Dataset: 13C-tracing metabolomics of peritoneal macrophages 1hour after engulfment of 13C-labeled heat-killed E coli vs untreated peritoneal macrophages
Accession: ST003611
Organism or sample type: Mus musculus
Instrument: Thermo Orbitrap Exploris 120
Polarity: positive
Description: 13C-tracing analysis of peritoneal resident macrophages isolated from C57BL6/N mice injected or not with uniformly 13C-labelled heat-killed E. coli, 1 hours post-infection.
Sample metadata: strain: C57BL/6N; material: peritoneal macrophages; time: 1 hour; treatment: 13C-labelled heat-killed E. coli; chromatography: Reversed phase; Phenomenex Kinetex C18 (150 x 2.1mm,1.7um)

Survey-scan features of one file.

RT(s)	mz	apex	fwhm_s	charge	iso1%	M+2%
2	110.020	1.2e6	5	-	-	-
3	81.521	1.2e6	3	-	-	-
4	82.022	5.8e4	3	-	-	-
4	81.521	1.2e6	3	-	-	-
6	111.020	1.2e6	5	-	-	-
6	110.020	9.6e5	8	-	-	-
7	100.510	9.5e5	9	-	-	-
7	202.078	1.1e6	1	-	-	-
7	186.956	5.2e5	6	-	-	-
8	202.078	1.1e6	2	-	-	-
8	91.505	1.3e5	33	-	-	-
8	81.521	1.3e6	2	-	-	-
9	101.509	1.4e5	33	-	-	-
9	83.038	1.2e5	6	-	-	-
10	98.014	4.3e5	2	-	-	-
11	82.537	1.3e6	1	-	-	-
12	82.537	1.2e6	1	-	-	-
12	111.020	1.2e6	3	-	-	-
12	101.012	6.2e4	8	-	-	-
12	202.078	1.1e6	4	-	-	-
12	111.020	1.3e6	3	-	-	-
12	100.510	9.4e5	9	-	-	-
13	82.537	1.2e6	2	-	-	-
13	113.964	6.1e5	23	-	-	-
14	83.038	1.3e5	4	-	-	-
14	119.528	9.5e4	32	-	-	-
15	82.537	1.1e6	2	-	-	-
15	241.884	5.8e4	26	-	-	-
15	82.537	1.3e6	7	-	-	-
15	111.020	1.3e6	3	-	-	-
15	186.956	7.7e5	10	-	-	-
15	101.011	6.2e4	5	-	-	-
16	83.038	1.3e5	5	-	-	-
16	110.522	7.8e4	4	-	-	-
17	110.020	8.7e5	4	-	-	-
17	149.956	8.8e4	22	-	-	-
18	111.020	1.1e6	2	-	-	-
18	282.910	9.0e4	25	-	-	-
18	110.522	6.6e4	1	-	-	-
19	202.078	1.1e6	3	-	-	-
